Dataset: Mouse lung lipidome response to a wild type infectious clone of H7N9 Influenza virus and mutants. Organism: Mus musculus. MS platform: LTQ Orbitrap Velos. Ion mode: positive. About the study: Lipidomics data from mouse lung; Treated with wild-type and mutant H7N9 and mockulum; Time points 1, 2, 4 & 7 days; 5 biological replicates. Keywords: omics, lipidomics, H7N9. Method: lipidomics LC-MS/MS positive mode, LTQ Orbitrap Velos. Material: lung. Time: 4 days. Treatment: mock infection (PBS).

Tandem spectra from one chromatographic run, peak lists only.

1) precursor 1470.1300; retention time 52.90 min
S above 30% of base peak: 734.6638, 735.6488, 736.6187. M 5-30%: 748.6318, 749.6443, 750.6486, 918.7368, 1411.1833. W below 5%: 917.6952, 919.6862.

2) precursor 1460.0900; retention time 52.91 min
S above 30% of base peak: 768.7119. M 5-30%: 544.4106, 692.7694, 693.9957, 706.3623, 718.6633, 741.5306, 742.6849, 743.5183, 766.6848, 891.6000, 908.7957, 1276.8042. W below 5%: 769.7438.

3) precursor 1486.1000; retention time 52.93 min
S above 30% of base peak: 718.6813, 768.7316, 1119.2363, 1120.8223. M 5-30%: 694.5585, 716.6345, 717.6473, 719.5422, 720.7029, 732.6910, 734.7084, 766.7389, 767.6411, 1121.5145.

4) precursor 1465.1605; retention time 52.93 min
S above 30% of base peak: 731.6069, 734.5707, 917.6699. M 5-30%: 748.5868. W below 5%: 713.6660, 735.3109, 745.6819, 1406.2533.

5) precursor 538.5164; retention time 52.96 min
S above 30% of base peak: 149.0442, 184.0723, 264.2668, 281.0499, 283.0468, 299.0602, 300.0607, 301.0575, 346.9721, 417.0331. M 5-30%: 151.0410, 167.0548, 282.0483, 344.9734.

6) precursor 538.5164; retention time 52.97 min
S above 30% of base peak: 505.1070, 520.5471, 521.1849. M 5-30%: 281.1153, 283.0479, 522.2180. W below 5%: 184.0829, 282.1417, 506.1290.

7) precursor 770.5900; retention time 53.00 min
S above 30% of base peak: 184.0326. M 5-30%: 185.0148, 186.0243, 629.5912, 711.5510, 727.5134. W below 5%: 647.6205, 710.5975.

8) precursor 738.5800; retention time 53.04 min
S above 30% of base peak: 184.0033, 185.0032, 185.9980. M 5-30%: 186.9698, 679.4919. W below 5%: 187.8964, 499.4137, 597.6460, 695.5364, 738.5911.

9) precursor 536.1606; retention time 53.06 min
S above 30% of base peak: 149.0442, 281.0500, 299.0605, 344.9748. M 5-30%: 167.0546, 221.0833, 223.0623, 225.0418, 239.0939, 326.9641, 341.0163, 359.0271, 415.0349. W below 5%: 147.0650.

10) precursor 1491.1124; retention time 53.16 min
S above 30% of base peak: 734.6261, 735.6246, 757.6176, 758.6206, 759.6189. M 5-30%: 574.5382, 698.5579, 699.5379, 748.6154, 749.6088, 756.6577, 772.6071, 773.6073, 1434.2255.

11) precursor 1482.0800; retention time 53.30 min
S above 30% of base peak: 734.6304, 735.6754, 747.6129, 748.5942. M 5-30%: 736.7018, 746.6056, 749.6554, 750.6353, 762.7279, 917.8082, 1114.9895, 1423.3134. W below 5%: 931.7440, 986.2693.

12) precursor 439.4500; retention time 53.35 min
S above 30% of base peak: 421.4428, 422.3773. M 5-30%: 163.9615, 182.1623, 184.1544, 291.8437, 308.2610, 365.4332, 379.2427, 383.3073, 394.6565, 403.3345, 408.3496, 423.3492.

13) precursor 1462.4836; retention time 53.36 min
S above 30% of base peak: 669.4799, 728.5167, 731.8079, 756.6199, 914.7357. M 5-30%: 535.5145, 545.7993, 573.5269, 697.6239, 720.7407, 734.7463, 745.7720, 748.8196, 773.6887.

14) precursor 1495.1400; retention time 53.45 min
S above 30% of base peak: 734.6571, 735.6466, 760.6874, 761.6639. M 5-30%: 748.6552, 749.6622, 774.6777, 775.6609, 918.7067, 944.7109, 1436.2271. W below 5%: 917.7699, 943.7595, 1128.1749.

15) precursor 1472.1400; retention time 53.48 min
S above 30% of base peak: 184.0724. M 5-30%: 185.0761, 186.0768. W below 5%: 124.9992, 736.5718.

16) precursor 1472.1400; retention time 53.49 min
S above 30% of base peak: 735.6725, 736.6693, 737.6610. M 5-30%: 734.6865, 738.6602, 749.7161, 750.7385, 751.7167, 919.7354, 920.6669, 1413.2239. W below 5%: 748.8257, 752.6711, 921.7755.

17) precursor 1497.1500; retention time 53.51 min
S above 30% of base peak: 734.6593, 735.6740, 736.6656, 737.6737, 760.6733, 761.6803, 762.6636, 763.6717. M 5-30%: 749.6665, 750.7659, 775.7563, 776.6927, 1129.6653, 1130.4724.

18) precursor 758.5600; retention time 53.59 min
S above 30% of base peak: 698.6151, 699.5150. M 5-30%: 184.0448, 574.5664, 575.5569, 697.7976. W below 5%: 573.5828, 700.4211.

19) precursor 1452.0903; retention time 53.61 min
S above 30% of base peak: 718.6169, 734.5984. M 5-30%: 717.6882, 732.7900, 735.7047, 748.6614, 901.6344, 917.7594. W below 5%: 692.6978, 716.7462, 736.8284, 760.7758, 1393.1368.

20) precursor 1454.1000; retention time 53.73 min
S above 30% of base peak: 719.6246, 720.6276, 734.6245. M 5-30%: 718.6357, 732.7056, 735.7683, 736.7726, 748.6417, 903.6621, 1395.1621. W below 5%: 694.9634, 762.7433, 917.7246, 918.7832.

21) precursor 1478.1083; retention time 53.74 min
S above 30% of base peak: 734.6492, 735.6904, 744.6646, 745.6381. M 5-30%: 718.6947, 719.6865, 749.6736, 758.5128, 759.7165, 760.6748, 761.6902, 917.7377, 1112.6353, 1420.1780.

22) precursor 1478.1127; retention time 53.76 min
S above 30% of base peak: 734.6272, 744.6191. M 5-30%: 718.6261, 743.7551, 748.6112, 758.5635, 760.6750, 917.6864, 1419.2676. W below 5%: 735.6569, 736.6392, 774.6745, 927.7089, 943.6659.

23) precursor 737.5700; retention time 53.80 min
S above 30% of base peak: 184.0725, 185.0762. M 5-30%: 186.0769. W below 5%: 124.9994, 187.0803.

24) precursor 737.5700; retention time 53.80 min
S above 30% of base peak: 184.0419, 185.0339, 186.0405. M 5-30%: 187.0225.

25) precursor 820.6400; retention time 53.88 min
S above 30% of base peak: 183.9977, 651.5830, 679.5690, 762.6299. M 5-30%: 478.3259, 564.3606, 635.6964, 678.5259, 749.6963, 761.5980, 802.5852, 803.5322. W below 5%: 637.6987, 680.6095.

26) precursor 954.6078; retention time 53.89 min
S above 30% of base peak: 593.3443, 936.7678, 937.7677. M 5-30%: 370.1945, 371.0981, 685.7291, 698.4512, 732.6180, 760.5392, 812.6605, 877.4301, 891.8383, 934.9406, 935.8608.

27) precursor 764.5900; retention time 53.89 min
S above 30% of base peak: 184.0725, 185.0762, 186.0769. M 5-30%: 187.0804. W below 5%: 124.9993.

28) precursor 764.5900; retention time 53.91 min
S above 30% of base peak: 184.0169, 185.0234, 186.0260. M 5-30%: 187.0336, 623.5865, 705.6185, 721.5142, 746.5475. W below 5%: 188.0478, 499.4283.

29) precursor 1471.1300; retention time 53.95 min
S above 30% of base peak: 734.6962, 735.6775, 736.6521, 737.6505. M 5-30%: 748.7865, 749.7405, 750.7476, 751.7677, 1412.3212. W below 5%: 918.7449, 919.8351, 920.8019.

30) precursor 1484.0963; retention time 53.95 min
S above 30% of base peak: 734.6383, 748.7703, 749.6111, 750.7245. M 5-30%: 722.6139, 723.5750, 735.6980, 737.5280, 751.7968, 764.6620, 917.9600, 1278.9978, 1425.7648, 1437.8934.

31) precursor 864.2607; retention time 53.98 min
S above 30% of base peak: 355.0451, 503.1216, 815.1125, 829.2266. M 5-30%: 266.9173, 281.0239, 341.0592, 371.0909, 429.1066, 445.0964, 519.0909, 577.0670, 593.1382, 782.5854.

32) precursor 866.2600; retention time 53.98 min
S above 30% of base peak: 355.0840, 356.0689, 357.0856, 817.1444, 831.2306. M 5-30%: 371.1050, 373.1250, 429.1042, 431.1269, 445.1701, 447.2609, 503.2469, 504.1338, 505.1610.

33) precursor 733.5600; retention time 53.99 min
S above 30% of base peak: 184.0199, 684.1874. M 5-30%: 185.0099. W below 5%: 237.0663, 238.0682.

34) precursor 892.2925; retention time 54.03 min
S above 30% of base peak: 355.0683, 815.2902. M 5-30%: 267.0574, 280.9961, 341.0469, 371.0701, 415.1635, 429.1748, 445.1426, 503.2124, 519.2007, 577.2287, 593.2660, 829.2968.

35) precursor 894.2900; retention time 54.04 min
S above 30% of base peak: 355.1085, 356.1373, 357.0932, 817.1472, 831.3669. M 5-30%: 266.9796, 281.0779, 371.0991, 429.0907, 430.1679, 431.2065, 447.2507, 505.1466, 579.2228.

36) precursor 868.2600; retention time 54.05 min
S above 30% of base peak: 357.0697, 819.2054, 833.2823. M 5-30%: 355.0769, 356.1946, 358.1014, 359.1356, 431.1305, 433.2638, 505.1809, 506.1241, 507.2497, 579.0892, 817.9960.

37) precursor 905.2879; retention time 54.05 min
S above 30% of base peak: 277.2151, 353.1702, 698.4602, 734.7273, 758.1022, 816.8949, 844.6461, 845.6969, 860.6545, 886.9323, 887.8462. M 5-30%: 599.9742, 721.7136, 805.9666.

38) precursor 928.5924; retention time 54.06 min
S above 30% of base peak: 782.7418, 910.7482. M 5-30%: 370.0598, 734.9268, 788.5806, 868.6190, 872.5509, 882.1124, 898.6857. W below 5%: 551.4209, 802.8313, 822.9441, 847.7754, 911.5833.

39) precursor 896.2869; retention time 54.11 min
S above 30% of base peak: 355.1379, 356.2011, 357.0681, 819.2177, 833.2369. M 5-30%: 281.0762, 358.1168, 431.1497, 447.1177, 505.1406, 506.1543, 507.2535, 711.6096, 877.9344.

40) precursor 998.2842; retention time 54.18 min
S above 30% of base peak: 429.0948, 503.0248, 963.2649. M 5-30%: 281.0608, 341.0352, 355.1456, 371.1348, 445.1852, 961.7424. W below 5%: 250.9581, 325.0695, 519.1074, 725.0063, 741.2775.

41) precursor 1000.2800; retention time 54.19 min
S above 30% of base peak: 965.2362. M 5-30%: 281.0626, 341.1052, 355.0751, 356.1008, 357.0786, 373.1142, 429.2747, 430.1447, 431.1455, 445.2372, 503.2268, 505.2014, 963.9097.

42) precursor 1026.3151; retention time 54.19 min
S above 30% of base peak: 281.0622, 355.0588, 371.1243, 429.0531, 503.0809, 963.3676. M 5-30%: 248.9902, 250.9294, 267.0303, 325.0296, 341.0280, 445.2024, 519.1995. W below 5%: 295.0592.

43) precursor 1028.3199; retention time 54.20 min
S above 30% of base peak: 281.0617, 340.9951, 342.3705, 355.1493, 429.1783, 430.2009, 431.1690, 504.1796, 505.1597, 965.1398. M 5-30%: 267.0050, 282.0373, 283.1163, 357.1367.

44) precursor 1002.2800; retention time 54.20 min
S above 30% of base peak: 967.2152. M 5-30%: 280.9366, 283.0094, 342.1357, 355.0656, 373.0311, 430.1899, 431.1143, 432.0664, 447.2983, 504.1977, 505.2794, 506.2167, 966.2225.

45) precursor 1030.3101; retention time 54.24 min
S above 30% of base peak: 269.0168, 281.1060, 282.0833, 283.0771, 342.0447, 356.1374, 430.1635, 431.1218, 432.1556, 447.2280, 505.1353, 506.1016, 507.1670, 967.3101.

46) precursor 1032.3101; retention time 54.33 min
S above 30% of base peak: 356.9958, 431.1251, 432.0532, 505.1495, 507.2012, 969.2615, 1013.9792. M 5-30%: 282.1390, 358.1221, 372.1804, 373.1538, 506.1588, 761.6594, 780.2242.

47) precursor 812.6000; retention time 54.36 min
S above 30% of base peak: 183.9881. M 5-30%: 185.0088, 812.5994. W below 5%: 186.0165.

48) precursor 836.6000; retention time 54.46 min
S above 30% of base peak: 184.0455, 651.5847. M 5-30%: 185.0055, 776.6354. W below 5%: 185.9469, 355.0590, 357.0519, 429.1351, 431.1164, 447.1687, 650.9200, 652.5728, 775.7395, 777.6327.

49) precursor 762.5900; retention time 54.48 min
S above 30% of base peak: 184.0227. M 5-30%: 184.9931, 186.0044.

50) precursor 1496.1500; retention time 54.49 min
S above 30% of base peak: 734.6343, 735.6692, 736.6365, 760.6718, 761.6682, 762.6519. M 5-30%: 748.6450, 749.6565, 750.6797, 774.6547, 775.7437, 776.6938, 918.7285, 1437.2755.

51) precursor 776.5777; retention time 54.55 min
S above 30% of base peak: 387.3277, 390.3160, 758.6255. M 5-30%: 184.0388, 364.3097, 385.2856, 388.2740, 392.3155, 413.3201, 416.3452, 635.6313. W below 5%: 389.4144, 391.3745.

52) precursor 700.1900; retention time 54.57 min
S above 30% of base peak: 237.0103. M 5-30%: 206.9805, 311.0708, 337.2724, 355.0579, 364.2447, 385.0931, 429.0746, 682.8111. W below 5%: 387.0441, 575.5304.

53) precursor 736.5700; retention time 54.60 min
S above 30% of base peak: 184.0725. M 5-30%: 185.0762, 186.0769. W below 5%: 124.9993.

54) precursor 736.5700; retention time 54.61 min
S above 30% of base peak: 184.0882. M 5-30%: 185.0506, 186.0311.

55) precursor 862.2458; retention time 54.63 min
S above 30% of base peak: 184.0195, 341.0571, 355.1157, 371.1653, 429.1256, 445.0927. M 5-30%: 281.0903, 447.1022, 519.2162, 677.6808, 775.6741, 802.6404, 843.9250, 844.6881.

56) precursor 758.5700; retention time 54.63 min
S above 30% of base peak: 184.0591, 698.5999, 699.5631. M 5-30%: 574.5712, 575.5568, 697.6351. W below 5%: 185.0818, 281.1479, 503.1535, 577.5878, 700.4695, 740.7097.

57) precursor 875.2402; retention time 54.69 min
S above 30% of base peak: 184.1057, 292.0818, 814.7675, 815.6661, 816.6250, 856.8071, 857.7347. M 5-30%: 293.0437, 478.4201, 504.6021, 505.4702, 689.9753, 811.8860, 838.7327.

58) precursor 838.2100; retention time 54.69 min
S above 30% of base peak: 184.0575, 357.0759, 373.1140, 431.1225, 447.1474, 652.6167, 653.6321, 756.7000. M 5-30%: 371.1246, 372.1655, 374.1562, 446.1629, 448.1267, 449.2041.

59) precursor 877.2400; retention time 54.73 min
S above 30% of base peak: 300.0594, 478.4261, 479.3983, 504.3649, 534.4395, 560.4329, 561.3094, 816.4902, 817.6256, 858.9163, 859.8326. M 5-30%: 505.3571, 620.4396, 721.6105.

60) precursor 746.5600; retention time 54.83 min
S above 30% of base peak: 605.6211. M 5-30%: 184.0494, 577.6133, 603.6777, 604.6985, 703.5247. W below 5%: 606.3419.

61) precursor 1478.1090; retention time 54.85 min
S above 30% of base peak: 718.7520, 744.7601, 760.6353. M 5-30%: 732.7335, 734.7574, 735.5908, 736.8393, 743.6356, 758.6396, 829.9576, 901.7944, 917.8530, 927.7714, 931.7900.

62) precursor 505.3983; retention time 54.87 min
S above 30% of base peak: 447.3708, 460.3560, 487.4138. M 5-30%: 281.1011, 282.1298, 283.0867, 417.1263, 442.3210, 445.4094, 446.4422, 469.5126, 488.3444, 489.0886, 497.1753.

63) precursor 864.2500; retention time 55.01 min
S above 30% of base peak: 782.6692. M 5-30%: 184.0645, 355.1386, 357.0151, 371.1185, 429.1242, 445.2579, 447.1646, 503.4137, 679.6960, 801.0409, 804.7194, 805.6216, 815.1989.

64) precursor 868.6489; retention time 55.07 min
S above 30% of base peak: 683.7334, 783.6692, 810.7212. M 5-30%: 504.4707, 647.7078, 727.7410, 741.0657, 757.6721, 770.6367, 784.4901, 787.8337, 808.5768, 809.7218, 850.6240.

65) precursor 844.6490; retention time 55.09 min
S above 30% of base peak: 659.6733, 703.7380, 826.7040. M 5-30%: 184.0751, 588.4063, 784.8107, 785.7257, 786.7146, 801.5330, 827.7216. W below 5%: 657.8199, 756.9397, 759.6237, 825.8798.

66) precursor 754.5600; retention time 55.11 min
S above 30% of base peak: 364.2465, 365.2328, 366.2425, 390.2866, 391.2778, 695.5176, 736.5927. M 5-30%: 389.2488, 571.4709, 613.5933, 694.5490. W below 5%: 267.3058, 392.2439, 735.5999.

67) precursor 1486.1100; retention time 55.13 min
S above 30% of base peak: 698.7069, 700.7374, 734.7048, 735.7435, 737.7155, 749.5713, 752.7917, 754.4532, 766.1441, 858.7260, 935.7017, 1118.7871, 1419.4943, 1427.3341.

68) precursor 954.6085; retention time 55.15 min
S above 30% of base peak: 760.6481, 796.6602, 808.6608, 812.7089, 826.7023, 834.6794, 873.8973, 876.4578, 891.1564, 895.5236, 919.0182, 930.7458, 936.2219, 936.8903.

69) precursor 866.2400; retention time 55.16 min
S above 30% of base peak: 431.1902, 681.7197, 783.5040, 784.5894, 806.6458, 807.6063, 808.5922, 847.7725, 848.6493. M 5-30%: 184.0025, 355.0916, 372.1473, 805.3777, 816.5323.

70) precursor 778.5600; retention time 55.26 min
S above 30% of base peak: 386.2988, 390.2964, 392.3150, 393.3047, 394.2861, 760.6311. M 5-30%: 184.0083, 385.3155, 387.2776, 389.3398, 637.6305, 734.5948, 759.6157. W below 5%: 391.3756.

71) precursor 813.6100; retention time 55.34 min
S above 30% of base peak: 184.0725. M 5-30%: 185.0762, 186.0769. W below 5%: 124.9994.

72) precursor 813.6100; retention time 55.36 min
S above 30% of base peak: 184.0288. M 5-30%: 185.0213, 186.0159. W below 5%: 528.2975, 753.5190, 754.6462.

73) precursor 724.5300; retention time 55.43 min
S above 30% of base peak: 361.2550, 364.2555. M 5-30%: 600.5322, 623.4105, 706.5830. W below 5%: 364.9990, 679.4893.

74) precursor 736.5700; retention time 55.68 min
S above 30% of base peak: 184.0726. M 5-30%: 185.0762, 186.0769. W below 5%: 124.9994.

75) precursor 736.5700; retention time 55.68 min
S above 30% of base peak: 184.0286. M 5-30%: 185.0072, 185.9890.

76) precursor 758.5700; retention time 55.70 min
S above 30% of base peak: 184.0338, 698.5541, 699.5190. M 5-30%: 294.2817, 574.5339, 575.5222, 617.6383, 697.6011. W below 5%: 281.0537, 503.1598, 573.5571, 659.5851, 660.6073, 740.6633.

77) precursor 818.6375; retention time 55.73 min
S above 30% of base peak: 184.0052, 633.5927, 677.6030, 759.6007, 760.6483, 775.5743, 800.6887. M 5-30%: 550.4597, 676.6334, 758.6180, 774.5950, 799.9753. W below 5%: 773.6371, 801.5414.

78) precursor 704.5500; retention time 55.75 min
S above 30% of base peak: 184.0725, 339.2884, 340.2918, 341.2945. M 5-30%: 185.0760, 313.2726, 314.2758, 315.2791, 364.2598, 365.2633, 366.2651. W below 5%: 266.2833, 267.2863, 686.5375.

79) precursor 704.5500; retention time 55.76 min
S above 30% of base peak: 364.2678, 365.2449, 366.2602, 686.5811. M 5-30%: 184.0164, 339.2907, 340.2674, 341.2812, 390.2707, 391.2796, 392.2686. W below 5%: 313.3547, 314.3367.

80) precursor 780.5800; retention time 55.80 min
S above 30% of base peak: 390.3466, 391.3230, 392.2995, 639.6434. M 5-30%: 389.3960, 393.3335, 394.3416, 638.6947, 721.5964, 762.6708. W below 5%: 597.6342, 637.6434, 720.6438, 761.6753.

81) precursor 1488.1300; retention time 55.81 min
S above 30% of base peak: 697.6370, 754.6199, 1344.1793. M 5-30%: 718.7023, 756.8885, 757.9620, 760.9265, 765.4712, 782.5546, 785.8049, 907.1355, 909.5770, 1114.0601, 1121.1528.

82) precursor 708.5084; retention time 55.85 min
S above 30% of base peak: 495.2641, 551.3265, 607.3890. M 5-30%: 184.0725, 439.2013, 663.4509. W below 5%: 185.0763.

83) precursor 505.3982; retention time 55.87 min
S above 30% of base peak: 447.1222, 460.3441, 487.4605, 488.4220. M 5-30%: 283.1855, 401.2836, 407.3431, 417.3116, 429.3891, 445.3223, 459.4018, 469.4327, 486.6714, 489.1548.

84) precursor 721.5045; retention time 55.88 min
S above 30% of base peak: 184.0130, 580.7125. M 5-30%: 185.0518, 552.5198, 578.6764, 579.6572, 597.6357, 623.6600, 661.4698, 665.2451, 676.7218, 702.8820, 703.7388. W below 5%: 663.6249.

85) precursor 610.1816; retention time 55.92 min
S above 30% of base peak: 285.0086, 355.0685. M 5-30%: 149.0443, 221.0835, 239.0940, 281.0502, 299.0607, 344.9751, 400.9834, 415.0352, 418.9940. W below 5%: 167.0548, 266.9979, 283.2622.

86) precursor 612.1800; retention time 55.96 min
S above 30% of base peak: 355.0691, 356.0696, 357.0666. M 5-30%: 149.0444, 221.0837, 223.0800, 239.0942, 281.0504, 285.0088, 287.0057, 299.0608, 301.0580, 402.9819, 417.0336.

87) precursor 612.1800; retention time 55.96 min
S above 30% of base peak: 355.1171, 356.0909, 357.0462. M 5-30%: 221.0736, 281.0574, 357.7262, 373.0981, 579.1413. W below 5%: 282.0621, 283.0605, 371.0783, 372.1011, 578.1329, 595.1375.

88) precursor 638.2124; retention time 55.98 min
S above 30% of base peak: 428.9884, 519.0914, 581.2628, 582.3168, 620.5989, 621.2404. M 5-30%: 283.3486, 284.3114, 311.3554, 355.1428, 575.5167, 592.6344, 593.4983, 619.6394.

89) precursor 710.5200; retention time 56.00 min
S above 30% of base peak: 496.2672, 497.2701, 552.3299, 553.3329, 609.3948. M 5-30%: 292.2984, 495.2645, 551.3248, 608.3916, 665.4576. W below 5%: 440.2052, 441.2078.

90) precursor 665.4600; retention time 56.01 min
S above 30% of base peak: 441.2077, 496.2672, 497.2704. M 5-30%: 384.1442, 439.2030, 440.2050, 495.2644, 552.3326, 553.3332. W below 5%: 383.1374, 385.1455.

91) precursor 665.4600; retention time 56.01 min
S above 30% of base peak: 609.4449. M 5-30%: 552.4201, 553.4105, 608.5793, 610.1612. W below 5%: 607.6545.
